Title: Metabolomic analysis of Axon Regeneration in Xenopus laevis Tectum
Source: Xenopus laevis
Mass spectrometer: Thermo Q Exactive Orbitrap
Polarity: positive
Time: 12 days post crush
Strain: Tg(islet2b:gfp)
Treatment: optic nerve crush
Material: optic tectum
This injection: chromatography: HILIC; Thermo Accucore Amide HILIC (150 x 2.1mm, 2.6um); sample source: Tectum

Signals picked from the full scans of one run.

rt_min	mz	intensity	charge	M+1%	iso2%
0.10	356.3150	1.8e5	-	-	-
0.10	465.2603	1.8e5	-	-	-
0.10	106.0653	1.8e5	-	-	-
0.10	336.2734	1.8e5	-	-	-
0.10	215.1249	1.8e5	-	-	-
0.10	270.3146	1.8e5	-	-	-
0.10	405.0523	1.8e5	-	-	-
0.10	313.3203	1.7e5	-	-	-
0.10	564.3572	1.7e5	-	-	-
0.10	752.5133	1.7e5	1	50	-
0.10	169.1696	1.7e5	-	-	-
0.10	659.3515	1.7e5	-	-	-
0.10	155.1539	1.6e5	-	-	-
0.10	550.3493	1.6e5	-	-	-
0.10	272.2940	1.5e5	-	-	-
0.10	560.4143	1.5e5	-	-	-
0.10	71.0820	1.5e5	-	-	-
0.10	495.0894	1.5e5	-	-	-
0.10	108.0577	1.5e5	-	-	-
0.10	205.1907	1.5e5	-	-	-
0.10	296.2423	1.5e5	-	-	-
0.10	479.0947	1.4e5	-	-	-
0.10	120.0807	1.4e5	-	-	-
0.10	239.1483	1.4e5	-	-	-
0.10	117.1023	1.3e5	-	-	-
0.10	202.1797	1.3e5	-	-	-
0.10	340.2570	1.2e5	-	-	-
0.10	703.3778	1.2e5	-	-	-
0.10	258.2784	1.2e5	-	-	-
0.10	391.1925	1.2e5	-	-	-
0.10	480.2887	1.1e5	-	-	-
0.10	460.3102	1.1e5	-	-	-
0.10	126.1276	1.1e5	-	-	-
0.10	428.3358	1.1e5	-	-	-
0.10	405.2601	1.1e5	-	-	-
0.10	434.2657	1.1e5	-	-	-
0.10	525.2870	1.0e5	-	-	-
0.10	474.2905	1.0e5	-	-	-
0.10	389.2499	1.0e5	-	-	-
0.10	251.1848	1.0e5	-	-	-
0.10	104.1045	9.7e4	-	-	-
0.10	114.0662	9.6e4	-	-	-
0.10	796.5394	9.5e4	-	-	-
0.10	525.3181	9.5e4	-	-	-
0.10	276.2681	9.4e4	-	-	-
0.10	830.5006	9.1e4	-	-	-
0.13	617.4348	1.0e5	-	-	-
0.22	83.0608	1.3e6	-	-	-
0.22	88.1124	1.1e6	-	-	-
0.22	79.9901	7.2e5	-	-	-
0.22	116.1070	3.0e5	-	-	-
0.22	641.3643	1.8e5	1	38	-
0.22	453.2083	1.8e5	-	-	-
0.22	719.3509	1.3e5	-	-	-
0.22	146.9800	1.1e5	-	-	-
0.22	302.2833	9.7e4	-	-	-
0.24	324.1502	1.4e6	1	23	-
0.24	476.3052	1.4e6	1	24	-
0.24	125.1072	1.4e6	1	7	-
0.24	664.4610	1.2e6	1	37	8
0.24	349.1822	1.1e6	1	12	-
0.24	282.3147	1.1e6	1	16	17
0.24	196.2055	1.0e6	1	15	-
0.24	261.1301	9.8e5	1	11	-
0.24	393.2082	9.6e5	1	21	-
0.24	102.1279	9.2e5	-	-	-
0.24	273.1664	8.9e5	1	10	-
0.24	328.2319	8.7e5	1	14	-
0.24	277.1133	8.6e5	1	16	-
0.24	118.1226	8.6e5	-	-	-
0.24	444.3306	8.6e5	1	20	-
0.24	182.1899	8.4e5	-	-	-
0.24	203.1749	8.3e5	1	9	-
0.24	118.0862	8.3e5	-	-	-
0.24	217.1041	8.3e5	-	-	-
0.24	346.3093	7.8e5	1	25	-
0.24	478.2916	7.5e5	1	34	26
0.24	228.2680	7.2e5	1	11	-
0.24	308.2421	6.6e5	1	12	-
0.24	520.3313	6.4e5	1	26	-
0.24	240.1798	6.3e5	-	-	-
0.24	708.4871	6.2e5	1	41	-
0.24	326.3771	6.2e5	1	29	-
0.24	437.2344	6.1e5	1	14	-
0.24	493.3121	6.1e5	1	18	-
0.24	337.1454	5.9e5	1	31	-
0.24	742.4481	5.9e5	1	45	14
0.24	242.2835	5.7e5	-	-	-
0.24	111.0917	5.6e5	-	-	-
0.24	372.2580	5.4e5	1	15	-
0.24	132.1017	5.3e5	-	-	-
0.24	313.1975	5.1e5	1	11	-
0.24	472.3619	5.0e5	1	20	-
0.24	537.3382	5.0e5	1	36	-
0.24	318.2782	4.7e5	1	16	-
0.24	516.3879	4.6e5	-	-	-
0.24	100.1123	4.5e5	-	-	-
0.24	366.2911	4.3e5	1	18	-
0.24	527.2730	4.2e5	1	18	49
0.24	506.3231	4.1e5	1	20	36
0.24	130.1588	3.9e5	-	-	-
0.24	321.1300	3.9e5	1	19	-
0.24	331.2080	3.8e5	-	-	-
0.24	296.2423	3.8e5	-	-	-
0.24	786.4745	3.8e5	1	37	21
0.24	365.1561	3.7e5	1	23	-
0.24	416.2841	3.6e5	-	-	-
0.24	368.4240	3.5e5	1	31	-
0.24	212.1487	3.4e5	-	-	-
0.24	81.0452	3.4e5	-	-	-
0.24	409.1822	3.4e5	-	-	-
0.24	338.2598	3.4e5	1	23	32
0.24	239.1482	3.4e5	-	-	-
0.24	144.9818	3.3e5	-	-	-
0.24	132.0030	3.3e5	-	-	-
0.24	114.1277	3.3e5	-	-	-
0.24	553.3121	3.3e5	1	25	-
0.24	581.3643	3.3e5	-	-	-
0.24	571.2991	3.2e5	1	25	-
0.24	564.3574	3.2e5	1	36	-
0.24	631.2992	3.2e5	1	38	38
0.24	208.1174	3.2e5	-	-	-
0.24	615.3252	3.2e5	-	-	-
0.24	483.2470	3.1e5	-	-	-
0.24	313.3202	3.0e5	-	-	-
0.24	155.1441	3.0e5	-	-	-
0.24	123.0790	2.9e5	-	-	-
0.24	95.0607	2.8e5	-	-	-
0.24	560.4142	2.8e5	1	30	-
0.24	153.1383	2.8e5	-	-	-
0.24	371.0911	2.8e5	1	28	-
0.24	481.2606	2.7e5	-	-	-
0.24	348.3250	2.7e5	-	-	-
0.24	312.2886	2.6e5	-	-	-
0.24	277.1041	2.6e5	-	-	-
0.24	342.3356	2.6e5	1	14	-
0.24	270.3147	2.6e5	-	-	-
0.24	550.3489	2.6e5	1	31	44
0.24	119.1178	2.6e5	-	-	-
0.24	597.3383	2.6e5	1	45	-
0.24	326.2526	2.6e5	-	-	-
0.24	336.2733	2.6e5	-	-	-
0.24	573.4090	2.5e5	-	-	-
0.24	752.5132	2.5e5	1	54	-
0.24	69.0453	2.5e5	-	-	-
0.24	141.1383	2.5e5	-	-	-
0.24	195.1222	2.4e5	-	-	-
0.24	509.2863	2.4e5	1	26	-
0.24	434.2654	2.3e5	-	-	-
0.24	215.1249	2.3e5	-	-	-
0.24	625.3903	2.3e5	-	-	-
0.24	270.2784	2.3e5	-	-	-
0.24	543.2469	2.3e5	-	-	-
0.24	529.3832	2.2e5	-	-	-
0.24	374.3405	2.2e5	-	-	-
0.24	71.0820	2.2e5	-	-	-
0.24	91.0544	2.2e5	-	-	-
0.24	675.3253	2.2e5	-	-	-
0.24	449.2860	2.2e5	-	-	-
0.24	296.2938	2.2e5	-	-	-
0.24	661.4617	2.2e5	-	-	-
0.24	587.2728	2.1e5	1	40	61
0.24	314.3044	2.1e5	-	-	-
0.24	251.1847	2.1e5	-	-	-
0.24	525.2864	2.0e5	-	-	-
0.24	158.1536	2.0e5	-	-	-
0.24	387.0859	2.0e5	-	-	-
0.24	106.0864	2.0e5	-	-	-
0.24	202.1796	2.0e5	-	-	-
0.24	173.0780	2.0e5	-	-	-
0.24	250.2006	2.0e5	-	-	-
0.24	512.4145	2.0e5	-	-	-
0.24	594.3752	2.0e5	-	-	-
0.24	405.0520	1.9e5	-	-	-
0.24	462.2969	1.9e5	-	-	-
0.24	474.2901	1.9e5	-	-	-
0.24	428.3360	1.9e5	1	34	-
0.24	556.4404	1.8e5	-	-	-
0.24	385.2532	1.8e5	-	-	-
0.24	258.2783	1.8e5	-	-	-
0.24	460.3103	1.8e5	-	-	-
0.24	482.4038	1.7e5	-	-	-
0.24	497.2343	1.7e5	-	-	-
0.24	330.3145	1.7e5	-	-	-
0.24	156.0417	1.7e5	-	-	-
0.24	429.2795	1.7e5	-	-	-
0.24	685.3902	1.7e5	-	-	-
0.24	659.3516	1.7e5	-	-	-
0.24	495.0886	1.6e5	-	-	-
0.24	115.1230	1.6e5	-	-	-
0.24	608.3832	1.6e5	-	-	-
0.24	563.3440	1.6e5	-	-	-
0.24	570.4558	1.6e5	-	-	-
0.24	205.1906	1.6e5	-	-	-
0.24	268.2110	1.5e5	-	-	-
0.24	417.2077	1.5e5	-	-	-
0.24	651.3957	1.5e5	-	-	-
0.24	312.3615	1.5e5	-	-	-
0.24	526.4299	1.5e5	-	-	-
0.24	97.0763	1.5e5	-	-	-
